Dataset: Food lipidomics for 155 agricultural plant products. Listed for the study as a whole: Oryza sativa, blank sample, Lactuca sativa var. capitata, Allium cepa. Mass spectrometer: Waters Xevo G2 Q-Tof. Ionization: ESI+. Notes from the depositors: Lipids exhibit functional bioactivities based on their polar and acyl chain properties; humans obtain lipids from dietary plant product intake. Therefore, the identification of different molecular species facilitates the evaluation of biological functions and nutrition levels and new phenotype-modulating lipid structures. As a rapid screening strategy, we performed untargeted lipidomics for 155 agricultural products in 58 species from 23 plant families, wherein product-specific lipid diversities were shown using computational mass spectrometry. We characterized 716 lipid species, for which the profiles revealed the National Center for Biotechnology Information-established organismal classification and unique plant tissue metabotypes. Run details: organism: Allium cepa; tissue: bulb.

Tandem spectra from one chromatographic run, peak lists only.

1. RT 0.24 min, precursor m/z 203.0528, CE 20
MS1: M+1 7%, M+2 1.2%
117.0588 -> 38
127.0313 -> 64
143.0676 -> 43
146.0634 -> 51
153.8069 -> 100
154.0824 -> 49
203.0526 -> 60

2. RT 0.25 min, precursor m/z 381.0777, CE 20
100.0753 -> 26
113.0462 -> 26
136.0603 -> 36
139.0228 -> 28
219.0122 -> 54
263.0703 -> 100

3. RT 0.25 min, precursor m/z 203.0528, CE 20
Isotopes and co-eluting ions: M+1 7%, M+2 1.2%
113.0315 -> 53
115.0112 -> 35
117.0551 -> 37
118.0668 -> 68
120.0809 -> 82
144.0814 -> 86
145.0699 -> 65
146.0455 -> 32
146.0604 -> 100

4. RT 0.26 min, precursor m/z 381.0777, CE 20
203.0492 -> 74
205.0006 -> 100
215.5522 -> 78

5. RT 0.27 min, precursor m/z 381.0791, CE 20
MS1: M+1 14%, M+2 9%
111.0192 -> 31
113.0465 -> 34
114.0952 -> 53
119.0006 -> 71
129.0389 -> 39
138.0347 -> 34
201.0075 -> 32
201.0190 -> 32
201.9995 -> 34
203.0060 -> 34
203.0386 -> 31
203.0544 -> 100
254.0094 -> 31

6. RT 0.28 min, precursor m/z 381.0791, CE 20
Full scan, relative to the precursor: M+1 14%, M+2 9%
113.0423 -> 43
113.0942 -> 79
130.0548 -> 43
139.0285 -> 64
145.0498 -> 51
161.9574 -> 49
170.0541 -> 60
248.9931 -> 38
251.9534 -> 100
291.0396 -> 43
338.1958 -> 38

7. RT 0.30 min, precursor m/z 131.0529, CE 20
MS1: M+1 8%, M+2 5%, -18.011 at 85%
113.0393 -> 100

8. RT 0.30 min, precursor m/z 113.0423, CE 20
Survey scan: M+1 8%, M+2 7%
113.0235 -> 100
113.0461 -> 83

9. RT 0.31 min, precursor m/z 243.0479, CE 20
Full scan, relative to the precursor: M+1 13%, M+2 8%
107.0869 -> 100
114.9820 -> 41
115.9393 -> 80
116.0640 -> 68
118.9963 -> 57
155.0392 -> 43
188.0752 -> 57
203.0530 -> 50

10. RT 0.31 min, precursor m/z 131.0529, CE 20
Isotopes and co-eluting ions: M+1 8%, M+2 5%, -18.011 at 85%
100.0257 -> 100

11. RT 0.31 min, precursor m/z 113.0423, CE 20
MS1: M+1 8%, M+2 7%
113.0426 -> 100

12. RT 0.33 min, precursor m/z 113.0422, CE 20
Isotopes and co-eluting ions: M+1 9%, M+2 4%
111.0218 -> 12
113.0418 -> 100

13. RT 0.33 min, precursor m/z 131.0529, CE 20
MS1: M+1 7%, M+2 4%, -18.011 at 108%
102.9653 -> 100
114.0464 -> 58
115.0248 -> 90
117.1897 -> 62

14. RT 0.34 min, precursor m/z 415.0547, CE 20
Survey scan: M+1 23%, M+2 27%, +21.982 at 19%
101.0405 -> 51
104.9819 -> 58
111.0243 -> 13
111.0296 -> 14
111.0849 -> 11
112.0300 -> 14
112.0378 -> 14
113.0419 -> 100
114.0428 -> 9
115.0710 -> 8
127.0516 -> 11
129.0297 -> 11
129.0413 -> 53
130.0436 -> 11
131.0547 -> 8
133.0176 -> 8
142.9968 -> 49
147.0209 -> 11
161.0142 -> 8
163.0250 -> 11
235.0441 -> 9
251.0226 -> 7

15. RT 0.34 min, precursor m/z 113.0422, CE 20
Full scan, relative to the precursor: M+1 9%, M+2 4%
113.0414 -> 100

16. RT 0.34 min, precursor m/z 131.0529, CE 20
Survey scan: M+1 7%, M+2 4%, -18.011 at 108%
103.2756 -> 74
113.0407 -> 93
113.0464 -> 100

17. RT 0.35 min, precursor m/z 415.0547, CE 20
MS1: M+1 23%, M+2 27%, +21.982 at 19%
104.9840 -> 26
111.0222 -> 10
111.0289 -> 6
112.0364 -> 14
113.0420 -> 100
119.0068 -> 6
129.0378 -> 21
130.0412 -> 13
130.0497 -> 45
131.0480 -> 13
131.0559 -> 6
136.9585 -> 6
139.0515 -> 6
142.9884 -> 7
143.0012 -> 16
145.0187 -> 10
147.0478 -> 9
161.0071 -> 9
161.0174 -> 8
235.0195 -> 6
235.0356 -> 9
236.9517 -> 6

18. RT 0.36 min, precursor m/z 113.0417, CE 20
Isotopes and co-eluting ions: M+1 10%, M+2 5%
113.0415 -> 100

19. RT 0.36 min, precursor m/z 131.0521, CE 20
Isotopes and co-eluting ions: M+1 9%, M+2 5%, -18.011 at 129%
113.0396 -> 100

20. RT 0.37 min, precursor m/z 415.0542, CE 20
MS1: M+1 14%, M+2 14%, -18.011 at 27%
101.0190 -> 8
101.0389 -> 10
104.9784 -> 6
104.9856 -> 11
105.9881 -> 12
106.9793 -> 7
110.0134 -> 11
111.0289 -> 11
113.0429 -> 100
114.0283 -> 7
116.9849 -> 8
121.0998 -> 8
129.0357 -> 23
130.0480 -> 16
131.0527 -> 20
132.0404 -> 15
133.0103 -> 28
142.9956 -> 8
143.0042 -> 12
146.0190 -> 7
235.0384 -> 7
237.0246 -> 6

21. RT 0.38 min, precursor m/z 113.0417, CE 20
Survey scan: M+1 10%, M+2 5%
113.0414 -> 100
113.0686 -> 5

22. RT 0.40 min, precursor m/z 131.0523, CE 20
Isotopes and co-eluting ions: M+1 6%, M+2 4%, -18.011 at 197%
113.0460 -> 100
116.9695 -> 54

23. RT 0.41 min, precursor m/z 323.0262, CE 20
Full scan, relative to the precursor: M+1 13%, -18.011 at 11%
101.0424 -> 12
104.9810 -> 22
104.9878 -> 13
111.0265 -> 100
112.0269 -> 8
112.0343 -> 19
113.0147 -> 7
113.0415 -> 84
119.0013 -> 6
127.0206 -> 15
128.0310 -> 7
129.0217 -> 7
129.0360 -> 25
130.0486 -> 8
130.9957 -> 4
131.0479 -> 4
142.9921 -> 6
142.9991 -> 20
144.0077 -> 29
145.0057 -> 9
145.0162 -> 14
146.0140 -> 8

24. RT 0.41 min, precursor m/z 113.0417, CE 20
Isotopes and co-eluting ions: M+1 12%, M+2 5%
113.0354 -> 100

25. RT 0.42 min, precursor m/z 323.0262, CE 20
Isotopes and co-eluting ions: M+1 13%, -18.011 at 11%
101.0411 -> 17
104.9782 -> 16
104.9856 -> 35
111.0275 -> 100
112.0232 -> 5
112.0354 -> 20
113.0427 -> 44
114.0478 -> 5
114.9251 -> 5
118.9990 -> 6
127.0229 -> 9
128.9269 -> 16
129.0022 -> 10
129.0120 -> 9
129.0369 -> 9
129.9878 -> 5
130.0428 -> 6
142.9979 -> 40
144.0081 -> 22
145.0115 -> 19
152.0662 -> 5
161.0114 -> 5

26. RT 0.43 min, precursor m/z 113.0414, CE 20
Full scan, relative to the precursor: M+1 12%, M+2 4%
113.0434 -> 100

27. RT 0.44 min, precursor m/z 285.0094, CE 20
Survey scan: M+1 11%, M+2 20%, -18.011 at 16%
101.0420 -> 30
102.0452 -> 9
104.9887 -> 15
110.0675 -> 7
111.0278 -> 14
112.0291 -> 10
112.0366 -> 14
113.0217 -> 12
113.0426 -> 100
114.0453 -> 7
115.0359 -> 8
145.0106 -> 17
154.9546 -> 7
172.9984 -> 8
178.9824 -> 8
211.0724 -> 7

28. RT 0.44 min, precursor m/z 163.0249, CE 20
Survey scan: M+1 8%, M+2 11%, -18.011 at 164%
114.0402 -> 100

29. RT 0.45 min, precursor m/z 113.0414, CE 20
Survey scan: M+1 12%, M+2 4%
113.0361 -> 73
113.0435 -> 100

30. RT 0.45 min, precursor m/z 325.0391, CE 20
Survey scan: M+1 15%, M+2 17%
100.0174 -> 6
101.0446 -> 8
104.9537 -> 4
104.9778 -> 52
111.0239 -> 21
112.0302 -> 10
112.0362 -> 7
113.0340 -> 16
113.0450 -> 100
114.0447 -> 11
115.0349 -> 6
127.0400 -> 4
129.0369 -> 14
130.0427 -> 12
130.9994 -> 10
131.0531 -> 19
136.9531 -> 4
143.0099 -> 10
144.0281 -> 7
145.0112 -> 8
158.9944 -> 7
163.0263 -> 10

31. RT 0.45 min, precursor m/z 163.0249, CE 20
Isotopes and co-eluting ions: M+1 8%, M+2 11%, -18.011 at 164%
112.0316 -> 100

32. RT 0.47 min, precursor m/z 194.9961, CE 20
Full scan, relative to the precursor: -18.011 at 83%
102.9738 -> 22
103.9737 -> 23
104.9570 -> 29
104.9862 -> 24
105.0347 -> 30
107.0526 -> 29
113.0405 -> 100
114.9476 -> 29
114.9899 -> 46

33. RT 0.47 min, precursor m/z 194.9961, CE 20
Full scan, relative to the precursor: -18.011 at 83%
102.9659 -> 41
103.9738 -> 39
105.9553 -> 100
113.0448 -> 39
114.9552 -> 32
147.0279 -> 52
171.0318 -> 45
194.9991 -> 39

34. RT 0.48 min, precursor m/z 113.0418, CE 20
113.0340 -> 100
113.0437 -> 74

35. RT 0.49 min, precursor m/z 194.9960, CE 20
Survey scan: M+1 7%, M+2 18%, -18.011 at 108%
101.0412 -> 83
113.0392 -> 72
114.9407 -> 100
121.1007 -> 50

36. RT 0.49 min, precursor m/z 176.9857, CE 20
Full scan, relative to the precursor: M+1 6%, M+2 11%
113.0357 -> 100
113.0449 -> 69
114.0380 -> 11
114.0501 -> 9
115.0325 -> 12
116.0578 -> 15
142.9985 -> 7
144.0036 -> 7

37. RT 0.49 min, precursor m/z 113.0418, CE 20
113.0417 -> 100

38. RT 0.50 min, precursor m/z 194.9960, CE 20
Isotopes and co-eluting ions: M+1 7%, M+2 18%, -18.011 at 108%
101.0374 -> 43
102.9658 -> 37
103.0484 -> 52
104.9827 -> 33
105.0707 -> 33
113.0410 -> 100
114.9520 -> 33
122.0967 -> 67
122.9989 -> 67
134.0645 -> 56
165.0367 -> 33

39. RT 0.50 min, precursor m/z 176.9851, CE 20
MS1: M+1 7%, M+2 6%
112.0274 -> 57
112.0901 -> 24
113.0142 -> 22
113.0413 -> 100
113.0493 -> 84
115.0413 -> 25
154.9596 -> 36

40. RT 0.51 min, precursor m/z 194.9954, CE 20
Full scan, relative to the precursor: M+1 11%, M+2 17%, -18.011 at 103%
103.9710 -> 52
104.9818 -> 100
112.0340 -> 35
113.0452 -> 29
122.9665 -> 90
158.1526 -> 33
179.9173 -> 38

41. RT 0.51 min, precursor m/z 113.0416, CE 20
113.0390 -> 100

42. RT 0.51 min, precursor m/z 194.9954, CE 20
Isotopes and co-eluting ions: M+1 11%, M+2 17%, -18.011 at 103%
105.9887 -> 44
106.9752 -> 29
113.0394 -> 100
117.9728 -> 29
122.9891 -> 37
123.0005 -> 41
135.0377 -> 28
184.0250 -> 31

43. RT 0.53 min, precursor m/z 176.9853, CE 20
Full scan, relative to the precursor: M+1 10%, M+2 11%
104.9842 -> 20
113.0360 -> 21
113.0439 -> 100
114.0422 -> 55
176.9837 -> 21

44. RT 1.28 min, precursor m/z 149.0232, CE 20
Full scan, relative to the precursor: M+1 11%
149.0261 -> 100

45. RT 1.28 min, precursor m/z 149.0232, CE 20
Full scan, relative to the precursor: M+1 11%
105.0786 -> 100

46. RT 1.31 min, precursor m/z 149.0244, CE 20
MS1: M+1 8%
105.0753 -> 100

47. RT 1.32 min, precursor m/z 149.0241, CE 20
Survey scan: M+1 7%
142.3978 -> 100

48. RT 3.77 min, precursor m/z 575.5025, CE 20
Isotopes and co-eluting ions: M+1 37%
107.0894 -> 3
109.1004 -> 16
119.0800 -> 8
121.1034 -> 13
123.1110 -> 17
123.1201 -> 5
127.1508 -> 5
128.1168 -> 7
133.0986 -> 4
137.1258 -> 3
137.1355 -> 18
139.1146 -> 7
163.1463 -> 4
177.9979 -> 3
221.2328 -> 6
245.2267 -> 3
247.2460 -> 6
250.9492 -> 5
263.2412 -> 6
566.4827 -> 4
566.5847 -> 15
575.4976 -> 100

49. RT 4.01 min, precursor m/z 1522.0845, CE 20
184.0663 -> 3
184.0740 -> 8
782.5665 -> 100
783.5709 -> 34
784.5751 -> 3
1522.0872 -> 10

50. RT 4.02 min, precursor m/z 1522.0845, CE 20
184.0721 -> 14
782.5683 -> 100
783.5731 -> 40
784.5793 -> 3
1522.0865 -> 10

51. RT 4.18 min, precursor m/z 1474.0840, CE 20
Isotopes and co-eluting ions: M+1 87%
184.0720 -> 13
184.0810 -> 5
758.5670 -> 100
759.5705 -> 34
760.5697 -> 6
1474.0839 -> 18

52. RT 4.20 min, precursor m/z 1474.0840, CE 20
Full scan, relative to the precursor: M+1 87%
184.0728 -> 12
184.0805 -> 4
758.5685 -> 100
759.5732 -> 34
1474.1012 -> 12

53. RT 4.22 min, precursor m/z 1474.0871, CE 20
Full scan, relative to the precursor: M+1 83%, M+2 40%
184.0733 -> 17
758.5661 -> 100
759.5701 -> 37
760.5714 -> 6
1474.0955 -> 6

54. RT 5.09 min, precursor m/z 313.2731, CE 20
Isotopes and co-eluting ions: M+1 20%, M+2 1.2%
187.1783 -> 100

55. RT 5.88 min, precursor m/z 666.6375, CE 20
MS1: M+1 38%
107.0896 -> 5
147.1044 -> 6
149.1223 -> 6
250.2604 -> 5
262.2414 -> 5
262.2531 -> 8
263.2630 -> 3
280.2653 -> 29
298.2691 -> 12
299.2821 -> 3
316.2752 -> 7
335.2553 -> 3
368.3846 -> 7
368.4018 -> 4
395.3996 -> 4
630.6141 -> 3
631.6232 -> 3
648.6059 -> 38
648.6269 -> 100
649.6348 -> 21
650.6353 -> 7
666.6327 -> 56

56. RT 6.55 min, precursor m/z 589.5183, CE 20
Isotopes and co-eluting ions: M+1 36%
107.0809 -> 2
111.1119 -> 2
112.1229 -> 2
119.0588 -> 2
137.0572 -> 6
139.0397 -> 37
140.0478 -> 4
147.0452 -> 2
151.0389 -> 2
151.0455 -> 4
153.0477 -> 3
155.0361 -> 26
161.1097 -> 2
165.0501 -> 3
165.0611 -> 9
236.8749 -> 2
445.0421 -> 3
453.5503 -> 2
571.5054 -> 6
572.5345 -> 2
585.7941 -> 3
589.5190 -> 100

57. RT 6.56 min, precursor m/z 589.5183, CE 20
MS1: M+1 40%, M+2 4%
101.9043 -> 2
123.0440 -> 2
127.0476 -> 1
137.0606 -> 1
139.0400 -> 36
140.0423 -> 3
149.1336 -> 1
151.0719 -> 1
153.0531 -> 2
155.0245 -> 8
155.0337 -> 23
165.0584 -> 10
228.1180 -> 1
311.2087 -> 3
471.8415 -> 1
503.4789 -> 2
504.5280 -> 1
571.4777 -> 3
571.4979 -> 3
571.5300 -> 2
587.5787 -> 2
589.5188 -> 100

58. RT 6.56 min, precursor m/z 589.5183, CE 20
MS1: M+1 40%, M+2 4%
109.0974 -> 1
111.1140 -> 1
123.0356 -> 1
123.0426 -> 2
138.1397 -> 1
139.0394 -> 32
140.0328 -> 4
153.0547 -> 6
155.0337 -> 16
156.0422 -> 2
165.0576 -> 11
165.0644 -> 3
165.1297 -> 1
168.0758 -> 1
279.9906 -> 1
322.0854 -> 2
357.3462 -> 2
426.3075 -> 2
462.3965 -> 1
512.5131 -> 1
571.5339 -> 6
589.5159 -> 100

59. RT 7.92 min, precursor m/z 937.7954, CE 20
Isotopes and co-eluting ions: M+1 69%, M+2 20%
599.5017 -> 100
937.7901 -> 57
